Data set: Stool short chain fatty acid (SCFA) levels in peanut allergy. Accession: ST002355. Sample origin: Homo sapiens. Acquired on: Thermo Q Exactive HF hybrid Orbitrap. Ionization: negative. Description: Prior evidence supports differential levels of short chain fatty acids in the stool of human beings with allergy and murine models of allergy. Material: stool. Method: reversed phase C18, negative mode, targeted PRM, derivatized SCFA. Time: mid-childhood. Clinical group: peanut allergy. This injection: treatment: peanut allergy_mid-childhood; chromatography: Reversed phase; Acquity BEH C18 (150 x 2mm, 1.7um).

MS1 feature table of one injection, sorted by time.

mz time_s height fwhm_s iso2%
388.135 500 4.9e3 3 -
155.931 500 4.4e3 7 -
307.142 501 7.2e3 3 -
241.914 501 4.2e3 16 -
253.955 501 1.7e4 61 -
241.892 501 1.6e4 61 -
252.013 501 1.2e4 61 -
242.875 501 4.4e3 6 -
341.107 501 4.0e3 8 -
456.122 502 5.1e3 1 -
445.201 502 4.9e3 3 -
361.873 502 1.4e4 66 -
154.973 502 1.0e4 9 -
309.880 502 8.3e3 36 -
257.819 502 4.1e3 8 -
171.831 502 3.9e3 8 -
463.123 502 1.5e4 3 -
330.900 502 1.2e4 61 -
321.067 502 6.1e3 2 -
339.113 502 5.5e3 3 -
227.129 503 4.5e3 12 -
159.886 503 4.1e3 5 -
357.138 503 1.6e4 19 -
230.900 503 6.2e3 59 -
314.851 503 5.6e3 9 -
180.929 503 5.0e3 8 -
248.891 503 4.0e3 5 -
209.935 504 1.0e4 60 -
235.862 504 9.9e3 7 -
252.997 504 9.4e3 59 -
359.872 504 7.3e3 18 -
174.914 504 7.0e3 8 -
207.878 504 4.5e3 8 -
204.937 504 3.7e3 3 -
241.883 504 1.3e4 60 -
157.872 504 7.9e3 4 -
365.889 504 6.5e3 50 -
257.140 504 6.5e3 6 -
300.099 504 5.5e3 3 -
355.142 504 5.1e3 3 -
379.194 505 1.8e4 2 -
352.175 505 1.6e4 3 -
196.946 505 1.2e4 6 -
415.086 505 5.3e3 2 -
384.186 505 1.3e4 3 -
401.147 505 9.1e3 3 -
354.172 505 5.2e3 2 -
315.192 505 2.3e4 3 -
429.185 505 1.0e4 3 -
385.976 505 8.4e3 3 -
413.089 505 6.3e3 3 -
307.875 505 3.8e3 11 -
267.887 505 3.7e3 11 -
411.239 506 6.3e3 2 -
395.909 506 5.5e3 60 -
174.001 506 5.5e3 26 -
368.166 506 5.2e3 2 -
259.155 506 5.5e3 5 -
196.921 507 9.2e3 60 -
338.100 507 8.0e3 3 -
436.153 507 3.9e3 4 -
294.915 507 3.8e3 8 -
295.882 507 3.8e3 6 -
196.885 507 3.7e3 5 -
205.839 507 1.2e4 58 -
365.147 507 4.6e3 2 -
356.888 507 3.9e3 42 -
485.104 507 8.7e3 2 -
174.997 507 6.7e3 5 -
207.066 507 4.5e3 18 -
480.113 508 4.2e3 2 -
453.094 508 5.8e3 3 -
207.984 508 4.3e3 13 -
311.852 508 4.0e3 14 -
180.923 508 3.7e3 2 -
385.152 508 6.3e3 3 -
388.171 508 2.2e4 4 -
301.919 508 1.3e4 60 -
411.146 508 5.4e3 10 -
319.141 508 4.9e3 4 -
324.943 508 4.1e3 7 -
262.851 508 4.0e3 10 -
319.888 508 3.8e3 11 -
235.991 509 9.4e3 5 -
185.081 509 6.6e3 22 -
226.901 509 3.8e3 5 -
388.892 509 5.7e3 59 -
179.034 509 4.3e3 20 -
354.896 509 4.5e3 20 -
306.073 509 2.1e4 3 -
280.094 509 1.3e4 3 -
363.095 509 4.8e3 2 -
223.201 510 8.1e3 3 -
336.076 510 3.7e3 2 -
414.092 510 2.3e4 3 -
300.099 510 1.8e4 3 -
346.105 510 1.6e4 3 -
253.904 510 3.9e3 11 -
180.930 510 5.1e3 8 -
342.873 510 4.4e3 2 -
234.052 510 4.2e3 3 -
208.961 511 4.2e3 9 -
388.152 511 3.8e3 1 -
265.890 511 1.1e4 60 -
229.051 511 4.8e3 3 -
310.160 511 1.8e4 3 -
196.947 511 1.1e4 6 -
157.871 511 6.1e3 8 -
320.871 511 3.9e3 1 -
294.915 511 3.8e3 15 -
424.154 512 8.5e3 3 -
162.982 512 4.0e3 21 -
307.142 512 1.5e4 3 -
421.135 512 6.3e3 3 -
178.066 512 3.7e3 3 -
228.994 513 5.5e3 59 -
164.895 513 3.8e3 4 -
170.833 513 4.0e3 6 -
218.934 513 3.7e3 2 -
255.124 513 5.0e3 12 -
252.115 513 1.2e4 3 -
298.121 513 1.0e4 4 -
294.110 513 5.4e3 3 -
379.922 513 4.0e3 18 -
155.931 513 3.7e3 7 -
368.890 514 1.1e4 61 -
366.108 514 1.1e4 3 -
340.886 514 3.8e3 18 -
249.031 514 3.7e3 12 -
207.836 515 1.1e4 60 -
235.991 515 9.5e3 6 -
174.997 515 6.9e3 9 -
157.872 515 6.7e3 5 -
181.016 515 5.4e3 14 -
331.156 515 4.3e3 5 -
313.165 515 3.7e3 8 -
171.831 515 4.4e3 6 -
219.950 515 5.2e3 59 -
171.831 515 5.0e3 4 -
322.893 515 4.4e3 27 -
160.915 515 3.8e3 19 -
297.117 516 4.2e3 10 -
283.947 516 5.6e3 58 -
470.143 516 4.1e3 1 -
342.873 516 3.7e3 2 -
265.911 517 2.2e4 60 -
463.123 517 1.1e4 4 -
190.947 517 6.4e3 11 -
157.871 517 6.1e3 5 -
375.844 517 4.0e3 6 -
319.888 517 3.7e3 3 -
225.915 517 5.9e3 59 -
222.984 517 4.2e3 19 -
315.834 517 3.9e3 15 -
266.924 518 1.1e4 52 -
233.947 518 9.5e3 56 -
235.991 518 8.8e3 2 -
247.084 518 5.1e3 2 -
219.931 518 4.2e3 15 -
196.947 518 1.2e4 8 -
156.894 518 4.6e3 57 -
196.885 518 3.8e3 20 -
237.908 518 4.9e3 30 -
174.914 519 7.2e3 14 -
247.924 519 1.3e4 60 -
271.155 520 3.8e3 6 -
223.201 520 1.5e4 3 -
447.222 520 5.4e3 13 -
191.107 520 3.9e3 30 -
293.885 520 1.1e4 60 -
294.986 520 4.3e3 22 -
223.918 520 3.8e3 3 -
279.085 521 1.3e4 14 -
267.909 521 9.9e3 60 -
372.902 521 9.9e3 61 -
221.921 521 9.2e3 4 -
157.872 521 7.9e3 3 -
226.918 521 7.6e3 49 -
369.861 521 4.3e3 56 -
309.153 521 3.8e3 10 -
254.892 521 3.7e3 5 -
219.923 521 1.7e4 3 -
373.156 521 1.5e4 3 -
485.995 521 1.3e4 3 -
485.005 521 1.2e4 3 -
235.862 521 9.9e3 17 -
487.003 521 9.4e3 3 -
250.888 521 8.4e3 60 -
232.764 521 7.8e3 5 -
230.766 521 6.7e3 5 -
499.084 521 4.6e3 2 -
342.948 521 3.9e3 9 -
409.049 521 3.9e3 2 -
243.124 521 3.7e3 5 -
346.137 521 1.4e4 3 -
378.148 521 1.2e4 3 -
388.103 521 9.7e3 3 -
273.919 521 9.0e3 60 -
234.761 521 6.3e3 4 -
298.943 521 4.3e3 5 -
483.997 521 1.6e4 3 -
407.051 521 5.7e3 3 -
348.134 521 5.0e3 3 -
373.093 522 4.2e3 3 -
257.103 522 1.0e4 16 -
157.871 522 5.9e3 5 -
171.102 522 5.7e3 20 -
345.865 522 4.6e3 46 -
307.141 522 8.5e3 2 -
329.143 522 9.6e3 5 -
301.935 522 4.2e3 17 -
241.132 523 5.6e3 4 -
188.907 523 3.9e3 30 -
343.867 523 1.1e4 60 -
342.825 523 4.0e3 16 -
262.851 523 3.7e3 6 -
248.891 523 3.7e3 7 -
173.118 524 5.1e3 37 -
295.882 524 4.4e3 22 -
154.932 524 4.3e3 24 -
241.914 524 4.0e3 22 -
235.991 524 9.0e3 5 -
237.898 524 5.8e3 42 -
251.129 524 5.8e3 3 -
465.154 524 4.9e3 2 -
198.093 525 1.1e4 3 -
312.087 525 5.2e3 3 -
341.143 525 1.3e4 10 -
181.917 525 4.1e3 8 -
163.897 526 8.6e3 59 -
217.164 526 9.8e3 2 -
171.831 526 4.2e3 9 -
294.915 527 3.7e3 5 -
357.175 527 2.0e4 7 -
180.923 527 4.2e3 43 -
204.937 527 3.8e3 14 -
193.087 527 3.7e3 2 -
356.112 527 1.2e4 2 -
234.158 527 4.6e3 58 -
470.105 528 1.0e4 2 -
212.101 528 6.5e3 15 -
159.065 528 9.9e3 60 -
213.113 528 5.0e3 16 -
236.068 528 5.7e3 3 -
278.134 528 4.0e3 5 -
471.243 529 4.7e3 2 -
267.887 529 4.4e3 26 -
221.903 529 7.7e3 59 -
375.844 529 3.8e3 9 -
322.116 529 1.1e4 3 -
174.915 529 4.9e3 2 -
358.093 529 3.9e3 2 -
332.932 529 3.9e3 5 -
214.107 529 4.6e3 31 -
284.925 529 4.4e3 58 -
237.908 529 4.4e3 9 -
198.966 529 3.7e3 4 -
157.872 530 5.8e3 6 -
154.932 530 4.2e3 9 -
301.935 530 3.8e3 10 -
436.109 530 8.5e3 3 -
311.834 530 6.2e3 39 -
181.016 530 5.1e3 16 -
209.833 530 4.4e3 50 -
207.984 530 4.2e3 17 -
361.777 530 1.5e4 4 -
492.786 530 5.6e3 2 -
394.887 530 5.2e3 1 -
240.903 530 3.7e3 9 -
167.107 530 4.3e3 15 -
267.873 531 1.6e4 4 -
365.772 531 1.1e4 4 -
415.102 531 7.1e3 3 -
494.784 531 6.5e3 3 -
233.966 531 5.0e3 3 -
271.155 531 4.0e3 4 -
363.774 531 2.3e4 4 -
327.128 531 1.8e4 5 -
314.851 531 4.2e3 42 -
184.895 531 4.0e3 31 -
419.242 531 9.1e3 5 -
463.123 531 6.4e3 5 -
181.086 531 6.3e3 15 -
367.769 531 4.2e3 2 -
477.191 532 4.7e3 2 -
156.924 532 4.0e3 41 -
455.096 532 2.3e4 3 -
455.219 532 4.7e3 3 -
166.014 532 3.9e3 26 -
222.984 532 3.8e3 15 -
271.921 532 2.3e4 87 -
235.990 532 9.7e3 11 -
429.860 532 7.4e3 61 -
174.997 532 6.7e3 16 -
257.140 532 6.4e3 7 -
482.238 532 6.1e3 5 -
466.251 532 6.0e3 4 -
157.871 532 5.8e3 3 -
249.030 532 3.7e3 15 -
357.138 533 1.7e4 14 -
262.851 533 3.8e3 10 -
472.159 533 2.2e4 3 -
162.982 534 4.6e3 18 -
160.915 535 4.2e3 23 -
198.966 535 3.9e3 9 -
159.102 535 7.9e3 15 -
312.066 535 4.7e3 2 -
392.119 536 5.0e3 3 -
227.129 536 4.3e3 28 -
322.141 536 1.6e4 2 -
217.164 536 1.3e4 3 -
157.872 536 5.3e3 3 -
432.866 536 3.8e3 11 -
314.152 537 5.7e3 6 -
327.860 537 3.9e3 13 -
280.899 537 1.2e4 40 -
357.175 537 2.1e4 7 -
235.861 537 9.3e3 8 -
313.112 537 5.4e3 4 -
191.107 537 3.8e3 9 -
207.976 538 3.7e3 7 -
379.922 538 3.7e3 23 -
437.099 538 8.2e3 2 -
464.117 538 6.0e3 2 -
324.173 538 5.4e3 2 -
226.901 539 3.9e3 10 -
452.194 539 8.8e3 2 -
187.941 539 7.4e3 60 -
237.111 539 1.9e4 4 -
371.154 539 1.7e4 11 -
196.947 539 1.4e4 21 -
189.921 539 8.3e3 56 -
180.030 539 5.3e3 13 -
379.821 539 4.4e3 39 -
354.896 539 3.8e3 12 -
213.015 540 1.2e4 25 -
365.003 540 1.1e4 3 -
213.911 540 7.3e3 30 -
457.204 540 5.0e3 3 -
305.099 540 4.2e3 2 -
157.872 540 6.0e3 7 -
397.826 540 4.1e3 18 -
187.888 540 3.9e3 18 -
252.884 540 3.8e3 7 -
179.034 540 3.8e3 8 -
329.111 540 1.2e4 3 -
178.066 540 3.9e3 7 -
334.102 541 2.0e4 3 -
302.092 541 1.0e4 3 -
363.876 541 4.8e3 10 -
411.038 541 4.6e3 2 -
363.006 541 1.2e4 3 -
235.990 541 8.8e3 10 -
458.138 541 6.2e3 2 -
273.171 541 3.9e3 4 -
344.145 541 2.0e4 3 -
375.845 541 4.6e3 10 -
241.914 541 3.8e3 5 -
341.126 541 1.2e4 2 -
171.831 541 5.6e3 11 -
391.897 542 4.5e3 59 -
259.155 542 3.9e3 5 -
319.888 542 3.8e3 18 -
257.186 542 4.6e3 2 -
170.833 543 4.4e3 12 -
268.076 543 9.6e3 4 -
339.100 543 4.3e3 8 -
409.131 543 4.0e3 2 -
311.096 544 6.6e3 7 -
171.831 544 4.0e3 3 -
322.893 544 3.9e3 17 -
157.872 545 4.5e3 3 -
169.833 545 1.1e4 54 -
367.159 545 3.9e3 2 -
387.106 546 7.0e3 2 -
341.179 546 3.8e3 16 -
196.946 546 1.2e4 3 -
355.159 546 8.4e3 13 -
216.854 546 6.4e3 32 -
157.871 546 5.7e3 1 -
151.039 546 1.3e4 21 -
318.875 546 7.1e3 46 -
307.875 546 4.8e3 18 -
401.122 547 9.1e3 3 -
452.195 547 7.6e3 3 -
299.027 547 5.3e3 2 -
174.914 547 6.7e3 21 -
157.872 547 6.1e3 5 -
345.032 547 4.2e3 2 -
470.144 547 3.9e3 2 -
184.008 548 5.4e3 2 -
320.871 548 4.0e3 19 -
198.966 548 3.8e3 6 -
344.979 548 7.3e3 6 -
442.149 548 2.4e4 3 -
281.137 548 1.9e4 4 -
235.861 548 9.5e3 10 -
342.051 548 9.2e3 3 -
207.878 548 4.3e3 45 -
387.115 548 4.1e3 25 -
